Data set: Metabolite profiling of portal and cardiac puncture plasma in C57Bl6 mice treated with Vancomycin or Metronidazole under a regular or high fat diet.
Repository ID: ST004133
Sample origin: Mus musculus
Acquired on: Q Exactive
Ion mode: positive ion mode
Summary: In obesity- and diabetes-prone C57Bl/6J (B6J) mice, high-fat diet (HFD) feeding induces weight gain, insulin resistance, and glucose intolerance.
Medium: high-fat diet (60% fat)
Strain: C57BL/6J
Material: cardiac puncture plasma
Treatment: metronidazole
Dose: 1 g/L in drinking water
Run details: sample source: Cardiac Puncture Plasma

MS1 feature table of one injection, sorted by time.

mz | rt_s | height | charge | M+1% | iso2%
689.553 | 440 | 1.8e6 | 1 | 39 | 11
104.106 | 440 | 4.2e5 | - | - | -
675.537 | 441 | 3.9e5 | 1 | 41 | -
401.721 | 441 | 2.6e5 | 2 | 31 | -
793.537 | 442 | 8.7e5 | 1 | 42 | 11
723.534 | 442 | 1.6e6 | 1 | 50 | -
711.534 | 442 | 1.2e6 | 1 | 44 | 10
791.521 | 442 | 2.6e5 | 1 | 50 | -
779.521 | 442 | 2.4e5 | 1 | 27 | -
785.406 | 442 | 1.7e5 | 1 | 41 | -
122.080 | 442 | 1.7e5 | - | - | -
102.127 | 443 | 2.6e6 | - | - | -
226.961 | 443 | 1.2e6 | - | - | -
697.519 | 443 | 8.3e5 | 1 | 43 | 7
90.972 | 443 | 6.4e5 | - | - | -
765.505 | 443 | 2.0e5 | - | - | -
743.561 | 443 | 1.9e5 | - | - | -
90.970 | 443 | 1.7e5 | - | - | -
261.129 | 443 | 2.9e5 | - | - | -
226.928 | 443 | 2.9e5 | - | - | -
432.915 | 443 | 9.5e5 | - | - | -
232.114 | 443 | 3.1e5 | - | - | -
237.073 | 443 | 1.7e5 | - | - | -
704.861 | 444 | 3.9e5 | - | - | -
226.968 | 444 | 3.4e5 | - | - | -
216.921 | 444 | 1.7e5 | - | - | -
363.927 | 444 | 2.4e6 | - | - | -
101.003 | 444 | 3.5e5 | - | - | -
771.345 | 444 | 7.4e5 | - | - | -
199.989 | 444 | 2.3e5 | - | - | -
157.083 | 444 | 1.9e5 | - | - | -
669.366 | 444 | 4.0e5 | 2 | 44 | -
78.094 | 444 | 3.4e5 | - | - | -
70.539 | 444 | 2.2e5 | - | - | -
78.092 | 444 | 2.0e5 | - | - | -
277.096 | 444 | 1.7e5 | - | - | -
295.940 | 445 | 1.1e6 | - | - | -
736.850 | 445 | 2.1e6 | 1 | 14 | -
132.002 | 445 | 1.6e6 | - | - | -
668.864 | 445 | 1.5e6 | 1 | 12 | -
703.358 | 445 | 4.7e5 | - | - | -
160.087 | 445 | 1.6e5 | - | - | -
202.179 | 445 | 6.4e5 | 1 | 21 | -
270.975 | 445 | 3.3e5 | - | - | -
304.057 | 445 | 2.2e5 | - | - | -
567.888 | 445 | 1.5e6 | 1 | 39 | -
771.846 | 445 | 1.0e6 | 1 | 33 | -
70.540 | 445 | 4.0e5 | - | - | -
185.114 | 445 | 3.6e5 | - | - | -
85.648 | 445 | 2.4e5 | - | - | -
364.928 | 446 | 9.7e5 | - | - | -
135.002 | 446 | 6.9e5 | - | - | -
105.042 | 446 | 6.8e5 | - | - | -
236.070 | 446 | 1.6e6 | - | - | -
737.352 | 446 | 6.7e5 | 2 | 46 | -
296.941 | 446 | 4.5e5 | - | - | -
600.878 | 446 | 3.7e5 | - | - | -
631.445 | 446 | 1.8e5 | - | - | -
635.372 | 446 | 3.1e5 | - | - | -
630.442 | 447 | 3.8e5 | - | - | -
305.155 | 447 | 1.8e5 | - | - | -
261.129 | 448 | 2.5e5 | - | - | -
343.067 | 448 | 3.1e5 | - | - | -
608.460 | 448 | 2.4e5 | - | - | -
299.104 | 448 | 7.7e5 | 1 | 18 | -
321.085 | 448 | 3.7e5 | - | - | -
173.077 | 449 | 8.1e5 | - | - | -
164.067 | 449 | 1.8e5 | - | - | -
217.103 | 449 | 5.5e5 | 1 | 13 | -
118.122 | 449 | 3.3e5 | - | - | -
628.426 | 449 | 1.7e5 | 1 | 34 | -
145.107 | 450 | 1.5e6 | 1 | 9 | -
103.086 | 450 | 3.2e5 | - | - | -
423.734 | 450 | 1.9e5 | 1 | 21 | -
226.962 | 450 | 2.2e5 | - | - | -
569.970 | 451 | 2.0e5 | - | - | -
379.246 | 451 | 3.2e5 | 2 | 33 | -
80.130 | 451 | 6.8e5 | - | - | -
433.997 | 451 | 5.5e5 | 1 | 12 | -
501.984 | 451 | 4.1e5 | 1 | 13 | -
366.009 | 451 | 6.2e5 | 1 | 11 | -
261.142 | 451 | 5.9e5 | 1 | 14 | -
437.083 | 451 | 3.3e5 | - | - | -
573.056 | 451 | 2.4e5 | - | - | -
606.445 | 451 | 1.6e5 | 1 | 44 | -
787.661 | 451 | 1.6e5 | - | - | -
142.085 | 452 | 4.1e5 | - | - | -
505.070 | 452 | 2.6e5 | 1 | 17 | -
230.036 | 452 | 1.7e6 | 1 | 8 | -
369.095 | 452 | 1.5e6 | 1 | 11 | -
222.147 | 452 | 3.8e5 | 1 | 15 | -
283.124 | 452 | 2.0e5 | 1 | 21 | -
580.430 | 452 | 1.1e6 | 1 | 33 | 7
602.412 | 452 | 4.8e5 | 1 | 37 | -
758.562 | 452 | 3.6e5 | - | - | -
167.153 | 452 | 2.4e5 | - | - | -
508.156 | 452 | 1.8e5 | 1 | 12 | -
295.126 | 452 | 1.8e5 | - | - | -
576.142 | 452 | 1.7e5 | - | - | -
203.076 | 452 | 1.6e5 | - | - | -
782.561 | 452 | 1.6e5 | 1 | 47 | -
301.109 | 452 | 1.2e6 | 1 | 13 | -
440.169 | 452 | 3.8e5 | 1 | 19 | -
141.065 | 453 | 1.5e6 | 1 | 9 | -
421.256 | 453 | 8.6e5 | 2 | 46 | -
377.146 | 453 | 5.1e5 | 1 | 13 | -
309.159 | 453 | 4.8e5 | - | - | -
238.086 | 453 | 3.7e5 | - | - | -
123.055 | 453 | 2.1e5 | - | - | -
178.023 | 453 | 1.9e5 | - | - | -
125.129 | 453 | 5.2e5 | - | - | -
239.147 | 453 | 1.9e5 | - | - | -
306.073 | 454 | 6.8e5 | 1 | 11 | -
448.219 | 454 | 2.4e5 | 1 | 22 | -
759.565 | 454 | 1.7e5 | - | - | -
594.348 | 454 | 1.6e5 | 1 | 42 | -
572.366 | 454 | 5.0e5 | 1 | 40 | -
550.384 | 454 | 3.8e5 | 1 | 32 | -
130.085 | 454 | 7.8e5 | 1 | 8 | -
578.414 | 454 | 3.1e5 | - | - | -
786.593 | 454 | 2.9e5 | - | - | -
180.068 | 455 | 2.6e5 | - | - | -
118.122 | 455 | 1.3e6 | 1 | 9 | -
658.304 | 455 | 5.7e5 | 1 | 38 | 13
126.054 | 455 | 1.7e5 | - | - | -
148.096 | 455 | 7.3e5 | 1 | 9 | -
470.157 | 455 | 2.8e5 | 1 | 19 | -
151.096 | 455 | 2.7e5 | - | - | -
105.110 | 456 | 8.2e5 | - | - | -
143.153 | 456 | 3.6e5 | - | - | -
571.356 | 456 | 2.3e5 | - | - | -
145.169 | 456 | 1.7e5 | - | - | -
380.187 | 456 | 2.5e6 | 1 | 16 | -
402.169 | 456 | 7.5e5 | 1 | 19 | -
614.335 | 457 | 4.0e5 | - | - | -
132.101 | 457 | 1.6e6 | 1 | 8 | -
548.369 | 457 | 5.9e5 | 1 | 35 | -
260.184 | 457 | 5.1e5 | 1 | 13 | -
162.075 | 457 | 9.2e5 | - | - | -
173.020 | 457 | 3.3e5 | - | - | -
130.122 | 457 | 3.1e5 | 1 | 6 | -
615.338 | 457 | 1.7e5 | - | - | -
574.380 | 458 | 7.0e5 | 1 | 34 | -
195.122 | 458 | 4.9e5 | - | - | -
140.999 | 458 | 2.6e5 | - | - | -
132.101 | 458 | 1.6e6 | 1 | 8 | -
634.303 | 458 | 5.3e5 | 1 | 40 | 15
144.981 | 458 | 3.6e5 | 1 | 12 | -
88.111 | 458 | 2.0e5 | - | - | -
232.916 | 458 | 1.9e5 | - | - | -
142.947 | 458 | 1.1e6 | - | - | -
164.929 | 458 | 6.1e5 | - | - | -
142.085 | 458 | 2.3e5 | - | - | -
128.106 | 458 | 2.0e5 | - | - | -
144.065 | 459 | 3.1e5 | - | - | -
206.039 | 459 | 2.6e5 | - | - | -
146.979 | 459 | 2.5e5 | - | - | -
612.319 | 459 | 2.0e5 | 1 | 39 | -
81.017 | 459 | 2.5e5 | - | - | -
400.107 | 459 | 2.1e5 | - | - | -
105.110 | 459 | 5.3e5 | - | - | -
396.161 | 459 | 1.9e5 | - | - | -
242.924 | 460 | 7.3e5 | 1 | 2 | 7
180.903 | 460 | 4.7e5 | - | - | -
572.366 | 460 | 3.9e5 | 1 | 30 | -
401.259 | 460 | 2.3e5 | 2 | 44 | -
173.200 | 460 | 2.2e5 | - | - | -
590.354 | 460 | 2.2e5 | 1 | 41 | -
650.277 | 460 | 2.1e5 | 1 | 41 | -
139.122 | 460 | 1.9e5 | - | - | -
538.383 | 460 | 1.8e6 | 1 | 30 | -
550.384 | 460 | 1.5e6 | 1 | 31 | -
158.921 | 460 | 5.6e5 | - | - | -
174.937 | 460 | 2.7e5 | - | - | -
628.293 | 460 | 2.3e5 | 1 | 27 | -
443.269 | 460 | 4.5e5 | 2 | 58 | -
189.051 | 460 | 3.3e5 | - | - | -
510.352 | 460 | 2.9e5 | - | - | -
258.897 | 461 | 1.4e6 | 1 | 4 | 19
106.950 | 461 | 6.7e5 | - | - | -
196.877 | 461 | 6.5e5 | - | - | -
480.341 | 461 | 2.2e5 | 1 | 30 | -
588.338 | 461 | 4.6e5 | 1 | 33 | -
426.819 | 461 | 3.7e5 | - | - | -
342.858 | 461 | 3.5e5 | - | - | -
644.267 | 461 | 2.8e5 | 1 | 39 | -
174.895 | 461 | 1.2e6 | - | - | -
576.338 | 461 | 5.5e5 | 1 | 37 | -
192.909 | 461 | 3.7e5 | - | - | -
233.077 | 461 | 3.5e5 | 1 | 6 | -
510.780 | 461 | 2.5e5 | - | - | -
280.837 | 461 | 2.4e5 | - | - | -
277.103 | 461 | 1.9e5 | - | - | -
176.893 | 461 | 1.7e5 | - | - | -
212.850 | 461 | 1.4e6 | - | - | -
453.734 | 462 | 2.9e5 | - | - | -
190.911 | 462 | 2.6e6 | - | - | -
358.832 | 462 | 1.3e6 | 1 | 5 | 26
214.848 | 462 | 3.7e5 | - | - | -
464.198 | 462 | 2.8e5 | - | - | -
